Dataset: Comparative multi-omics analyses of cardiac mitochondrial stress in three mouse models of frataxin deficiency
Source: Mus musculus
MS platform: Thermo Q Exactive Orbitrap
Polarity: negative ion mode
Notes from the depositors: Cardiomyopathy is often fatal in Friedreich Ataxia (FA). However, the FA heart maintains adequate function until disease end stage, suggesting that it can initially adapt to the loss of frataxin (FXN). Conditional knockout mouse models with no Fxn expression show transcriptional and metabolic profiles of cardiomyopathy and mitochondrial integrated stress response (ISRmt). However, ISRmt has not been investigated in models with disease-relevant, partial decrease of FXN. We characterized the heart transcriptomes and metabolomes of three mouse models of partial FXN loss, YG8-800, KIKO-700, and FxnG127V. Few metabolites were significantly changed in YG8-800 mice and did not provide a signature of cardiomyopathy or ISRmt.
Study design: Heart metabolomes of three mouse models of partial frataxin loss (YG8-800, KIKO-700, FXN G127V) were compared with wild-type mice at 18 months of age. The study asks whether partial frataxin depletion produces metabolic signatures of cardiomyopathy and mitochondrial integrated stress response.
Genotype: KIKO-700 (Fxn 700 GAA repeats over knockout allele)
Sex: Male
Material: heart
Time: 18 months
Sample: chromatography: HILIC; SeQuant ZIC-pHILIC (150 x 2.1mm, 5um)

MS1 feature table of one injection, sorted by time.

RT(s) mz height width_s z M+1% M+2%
411 138.067 1.3e4 11 - - -
411 112.012 1.2e4 14 - - -
412 358.150 2.5e4 14 - - -
412 242.007 2.3e4 40 - - -
412 128.031 1.8e4 16 - - -
412 293.066 1.2e4 8 - - -
413 201.088 4.9e4 14 - - -
413 138.031 4.8e4 117 - - -
413 163.018 3.1e4 10 - - -
413 302.135 2.2e4 14 - - -
413 119.039 1.7e4 28 - - -
413 234.976 1.4e4 8 - - -
413 239.067 1.3e4 9 - - -
415 186.077 1.6e4 9 - - -
415 187.061 1.5e4 9 - - -
415 269.212 1.4e4 8 - - -
415 216.088 1.3e4 42 - - -
415 144.038 1.3e4 20 - - -
416 338.088 3.5e4 8 - - -
416 257.089 1.9e4 10 - - -
416 293.176 1.4e4 22 - - -
416 417.322 1.3e4 27 - - -
417 169.098 1.2e5 13 - - -
417 130.082 6.9e4 8 - - -
417 130.081 2.0e4 9 - - -
417 752.342 1.8e4 9 - - -
417 166.025 1.6e4 19 - - -
417 486.144 1.4e4 9 - - -
417 192.103 1.4e4 47 - - -
418 218.140 1.2e5 14 - - -
418 344.132 7.4e4 18 1 16 -
418 130.093 6.3e4 8 - - -
418 112.015 5.0e4 258 - - -
418 131.084 4.3e4 13 - - -
418 304.104 2.9e4 6 - - -
418 134.074 2.8e4 11 - - -
418 154.037 2.6e4 15 - - -
418 145.062 2.5e4 16 - - -
418 670.340 2.5e4 8 - - -
418 137.010 2.5e4 81 - - -
418 177.032 2.4e4 109 - - -
418 142.996 2.1e4 31 - - -
418 180.066 2.1e4 156 - - -
418 284.111 2.0e4 15 - - -
418 94.981 2.0e4 84 - - -
418 88.012 1.8e4 45 - - -
418 141.012 1.7e4 14 - - -
418 157.025 1.6e4 107 - - -
418 333.203 1.3e4 6 - - -
420 213.124 8.5e4 13 - - -
420 325.107 8.0e4 11 - - -
420 288.076 5.6e4 14 - - -
420 208.029 3.7e4 11 - - -
420 668.361 3.7e4 10 - - -
420 420.119 3.6e4 15 - - -
420 547.248 2.8e4 11 - - -
420 465.245 2.8e4 11 - - -
420 404.141 1.9e4 13 - - -
420 232.046 1.6e4 51 - - -
420 185.045 1.5e4 30 - - -
421 212.090 1.3e5 11 - - -
421 160.061 8.7e4 13 - - -
421 137.987 6.9e4 18 - - -
421 205.029 2.2e4 13 - - -
421 228.009 2.0e4 16 - - -
421 188.093 2.0e4 21 - - -
421 169.050 1.9e4 151 - - -
421 215.065 1.6e4 10 - - -
421 242.070 1.5e4 8 - - -
421 168.033 1.5e4 9 - - -
421 273.182 1.5e4 5 - - -
421 360.097 1.4e4 13 - - -
421 320.087 1.4e4 14 - - -
421 125.044 1.3e4 9 - - -
422 132.012 1.4e5 12 - - -
422 184.098 1.0e5 9 - - -
422 110.976 4.5e4 17 - - -
422 272.099 4.0e4 14 - - -
422 215.103 2.6e4 9 - - -
422 119.030 1.8e4 143 - - -
422 185.118 1.7e4 113 - - -
422 119.039 1.6e4 16 - - -
422 119.025 1.4e4 5 - - -
422 219.143 1.4e4 9 - - -
423 151.007 4.5e4 12 - - -
423 140.072 1.7e4 14 - - -
423 370.079 1.4e4 10 - - -
423 139.023 1.4e4 10 - - -
423 170.997 1.3e4 16 - - -
425 673.304 2.2e4 6 - - -
425 506.165 2.1e4 6 - - -
425 628.178 2.0e4 5 - - -
425 201.113 1.5e4 19 - - -
426 470.189 1.2e5 10 1 23 -
426 552.192 5.4e4 10 1 33 -
426 307.105 2.6e4 5 - - -
426 162.077 1.6e4 142 - - -
426 116.043 1.4e4 85 - - -
426 189.040 1.2e4 6 - - -
426 185.155 1.2e4 6 - - -
